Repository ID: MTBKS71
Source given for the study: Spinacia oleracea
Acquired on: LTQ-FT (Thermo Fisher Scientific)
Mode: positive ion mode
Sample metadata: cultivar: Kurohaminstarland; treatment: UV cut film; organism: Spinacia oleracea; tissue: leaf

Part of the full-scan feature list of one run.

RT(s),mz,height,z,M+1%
3266,236.184,2.0e4,-,-
3266,1106.674,8.4e3,-,-
3266,691.048,8.3e3,-,-
3270,614.290,9.9e3,-,-
3270,691.073,9.8e3,-,-
3270,789.792,7.9e3,-,-
3272,940.602,8.3e3,1,56
3275,979.614,7.5e3,-,-
3279,996.629,9.6e3,-,-
3281,931.542,1.1e4,1,61
3281,552.872,9.2e3,-,-
3281,993.630,8.7e3,1,64
3281,350.117,8.4e3,-,-
3283,747.506,1.5e4,1,56
3285,691.058,1.0e4,-,-
3285,614.277,9.7e3,-,-
3285,552.851,9.1e3,-,-
3285,1146.757,8.4e3,1,70
3285,394.895,7.8e3,-,-
3287,1105.672,1.7e4,-,-
3293,691.090,9.4e3,-,-
3298,1488.024,7.4e3,-,-
3304,552.866,2.8e4,-,-
3304,546.280,2.7e4,-,-
3304,789.806,2.5e4,-,-
3304,203.097,2.4e4,3,40
3304,394.911,2.1e4,-,-
3304,921.437,2.0e4,-,-
3304,502.606,2.0e4,-,-
3304,425.288,1.9e4,-,-
3304,460.726,1.9e4,-,-
3304,359.732,1.6e4,-,-
3304,1080.222,1.5e4,3,256
3304,368.583,1.5e4,-,-
3304,359.741,1.4e4,-,-
3304,539.599,1.4e4,-,-
3304,270.143,1.4e4,-,-
3304,425.276,1.4e4,-,-
3304,269.799,1.4e4,-,-
3304,405.216,1.4e4,-,-
3304,553.263,1.3e4,3,78
3304,381.036,1.2e4,-,-
3304,179.867,1.2e4,-,-
3304,215.842,1.1e4,-,-
3304,236.183,1.1e4,-,-
3304,215.845,1.1e4,-,-
3304,1250.289,1.1e4,-,-
3304,843.457,1.0e4,-,-
3304,376.033,1.0e4,-,-
3304,810.446,1.0e4,2,82
3304,368.573,9.9e3,-,-
3304,154.172,9.6e3,-,-
3304,382.030,9.5e3,-,-
3304,180.208,9.4e3,-,-
3304,345.548,9.1e3,-,-
3304,235.178,9.0e3,-,-
3304,1097.700,8.3e3,-,-
3304,270.305,8.2e3,-,-
3304,327.725,8.1e3,-,-
3305,614.291,3.1e4,-,-
3305,270.145,2.8e4,3,27
3305,789.793,2.7e4,-,-
3305,394.906,2.3e4,-,-
3305,460.721,2.2e4,-,-
3305,551.353,2.2e4,2,81
3305,425.282,2.1e4,-,-
3305,1105.699,2.0e4,-,-
3305,1382.106,2.0e4,-,-
3305,921.422,1.8e4,-,-
3305,368.579,1.6e4,-,-
3305,269.805,1.5e4,3,63
3305,615.406,1.5e4,-,-
3305,545.946,1.3e4,-,-
3305,570.327,1.2e4,2,36
3305,269.802,1.2e4,3,79
3305,270.310,1.2e4,-,-
3305,345.543,1.1e4,-,-
3305,958.395,1.1e4,-,-
3305,215.840,1.0e4,-,-
3305,154.174,9.4e3,-,-
3305,179.869,9.0e3,-,-
3305,1117.620,8.6e3,2,89
3305,608.274,8.3e3,-,-
3305,359.727,8.1e3,-,-
3305,985.474,7.8e3,-,-
3307,534.938,2.8e4,3,81
3307,552.853,2.6e4,-,-
3307,789.778,2.5e4,-,-
3307,502.595,2.3e4,-,-
3307,394.898,2.3e4,-,-
3307,1114.557,2.2e4,2,132
3307,460.710,2.0e4,-,-
3307,425.272,1.9e4,-,-
3307,368.570,1.6e4,-,-
3307,304.645,1.4e4,-,-
3307,405.466,1.3e4,-,-
3307,1450.815,1.3e4,1,128
3307,808.409,1.2e4,1,67
3307,345.535,1.0e4,-,-
3307,1120.733,9.7e3,-,-
